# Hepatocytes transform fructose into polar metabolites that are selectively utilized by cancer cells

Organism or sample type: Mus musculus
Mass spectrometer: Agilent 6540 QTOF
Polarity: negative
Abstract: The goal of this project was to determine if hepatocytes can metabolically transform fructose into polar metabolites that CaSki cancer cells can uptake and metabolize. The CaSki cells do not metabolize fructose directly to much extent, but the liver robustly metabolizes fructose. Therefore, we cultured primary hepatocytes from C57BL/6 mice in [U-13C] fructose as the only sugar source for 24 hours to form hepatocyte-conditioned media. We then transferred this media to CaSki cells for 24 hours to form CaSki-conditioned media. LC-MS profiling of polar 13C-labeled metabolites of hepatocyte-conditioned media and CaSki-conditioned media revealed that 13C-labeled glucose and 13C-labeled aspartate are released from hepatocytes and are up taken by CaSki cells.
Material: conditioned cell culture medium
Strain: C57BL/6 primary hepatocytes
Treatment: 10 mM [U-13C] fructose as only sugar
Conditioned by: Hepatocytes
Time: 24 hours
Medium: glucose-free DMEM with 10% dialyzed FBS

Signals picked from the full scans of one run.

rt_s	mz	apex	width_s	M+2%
610	149.030	9.0e3	12	-
610	103.036	5.1e3	17	-
611	324.980	2.2e3	71	-
613	560.880	4.5e3	272	-
613	244.989	3.7e3	326	-
614	239.020	3.4e4	9	11
614	344.983	4.2e3	315	-
619	194.991	2.6e3	80	-
623	96.971	1.2e4	12	-
623	272.939	2.6e3	17	-
623	230.995	2.0e3	6	-
627	216.984	3.0e3	15	-
630	333.062	2.9e3	8	-
636	179.058	6.2e3	9	-
636	238.985	4.2e3	10	-
636	321.066	2.0e3	7	-
637	133.016	9.9e4	10	13
637	115.005	3.3e3	10	-
637	236.991	2.6e3	13	-
638	136.026	9.0e3	10	-
641	216.985	2.4e3	5	-
646	152.989	2.3e3	11	-
649	562.878	2.5e3	152	-
651	163.027	2.6e3	58	-
655	188.985	6.0e3	293	-
659	252.938	2.1e3	24	-
665	439.100	2.8e3	7	-
667	238.981	4.7e3	421	-
678	425.084	2.2e4	9	27
679	601.048	3.3e3	10	35
682	440.136	1.2e4	10	7
682	616.100	3.8e3	11	-
683	219.565	3.9e3	10	-
683	538.103	2.5e3	10	-
685	192.026	3.4e3	60	-
686	116.980	3.2e3	46	-
692	294.987	4.3e3	322	-
692	120.996	2.0e3	53	-
694	88.989	1.2e4	35	-
694	144.980	2.0e3	14	-
695	138.985	6.9e3	48	-
700	324.980	2.4e3	52	-
703	244.990	2.6e3	19	-
705	372.902	4.9e3	29	-
705	548.868	2.7e3	96	-
706	174.959	6.4e5	27	1
706	350.924	2.2e5	24	2
706	526.888	5.4e4	35	-
706	156.948	1.1e4	22	-
706	1054.778	3.6e3	15	-
706	234.927	3.4e3	17	-
706	550.837	2.6e3	20	-
706	154.968	2.3e3	50	-
706	588.801	2.0e3	16	-
707	272.927	2.1e5	19	7
707	96.961	1.4e5	9	5
707	448.891	4.3e4	16	8
707	878.818	4.6e3	25	-
707	1054.785	3.7e3	16	-
707	412.838	3.5e3	16	-
707	611.150	2.5e3	9	45
707	1230.746	2.5e3	12	-
707	414.835	2.4e3	19	66
707	252.939	2.3e3	27	-
708	194.930	3.1e5	14	-
708	196.929	3.1e4	16	-
708	702.853	9.7e3	30	7
708	195.930	6.1e3	14	-
708	392.879	3.7e3	19	-
708	624.855	3.2e3	8	-
708	370.895	2.7e3	9	-
708	86.975	2.1e3	23	-
710	214.941	2.3e3	31	-
711	528.892	2.2e3	27	-
714	173.011	2.4e3	27	-
729	244.986	3.0e3	6	-
735	194.987	2.1e3	50	-
741	244.989	2.8e3	32	-
742	366.986	9.7e3	74	-
742	193.027	4.4e3	18	-
753	683.272	2.5e3	147	-
757	612.762	3.9e3	18	38
759	192.026	8.6e3	84	-
766	191.022	1.2e5	84	-
766	244.990	2.4e3	12	-
781	116.984	5.6e3	93	-
786	294.989	3.8e3	178	-
791	176.963	2.5e3	11	-
797	193.020	2.4e3	6	-
802	207.017	1.0e4	47	-
806	133.016	7.6e3	62	-
810	403.836	2.3e3	33	-
812	177.006	1.2e4	58	-
817	244.986	2.4e3	12	-
824	112.938	7.5e4	12	-
824	304.968	1.1e4	13	-
824	114.935	7.5e3	13	-
824	284.938	3.9e3	7	-
824	226.884	3.8e3	8	-
824	320.963	2.1e3	14	-
825	288.904	2.7e4	14	11
825	249.978	3.3e3	168	-
825	210.912	3.2e3	11	-
828	342.309	2.6e3	65	-
829	288.980	4.1e3	87	-
831	351.314	8.0e3	160	-
831	176.962	2.4e3	231	-
838	366.986	3.6e3	31	-
840	272.929	8.1e3	27	-
850	196.978	5.5e3	12	-
852	403.835	2.4e3	176	-
854	212.973	2.1e3	23	-
860	131.084	2.5e3	13	-
885	238.895	1.4e4	13	-
885	274.892	2.1e3	14	-
900	272.928	9.5e3	45	-
917	191.022	8.3e4	116	-
917	145.100	9.0e3	14	-
925	293.179	2.3e3	149	-
932	274.892	2.0e3	10	-
940	366.987	2.9e3	94	-
945	286.975	3.6e3	25	-
948	268.996	2.1e3	32	-
954	272.928	9.7e3	99	-
1010	138.987	2.8e3	110	-
1015	96.972	2.5e3	94	-
1019	249.979	2.4e3	20	-
1030	338.974	2.2e3	71	-
1033	288.978	3.8e3	87	-
1039	324.981	2.6e3	130	-
1044	249.977	5.9e3	53	-
1047	562.877	5.4e3	47	-
1047	234.928	2.6e3	36	-
1048	560.879	1.2e4	41	-
1051	328.909	3.0e3	181	-
1051	330.910	2.4e3	32	-
1061	252.937	2.4e3	46	-
1067	294.988	3.6e3	90	-
1078	238.981	2.0e3	34	-
1098	61.988	9.3e3	104	-
1101	293.179	5.5e3	96	-
1101	394.979	3.1e3	351	-
1117	172.962	2.1e3	30	-
1140	72.994	3.2e3	138	-
1164	196.941	2.2e3	103	-
1215	206.954	2.7e3	6	-
1239	296.911	2.3e3	20	-
1244	230.941	2.4e3	33	-
1247	124.002	2.7e3	13	-
1251	368.389	2.7e3	10	-
1264	348.887	2.6e3	63	-
1269	230.942	2.3e3	5	-
1271	507.840	2.8e3	75	-
1272	442.869	2.2e3	64	-
1272	613.302	2.2e3	46	-
1273	368.888	2.3e3	44	-
1281	124.001	2.8e3	59	-
1301	348.887	2.1e3	12	-
1304	336.902	2.1e3	8	-
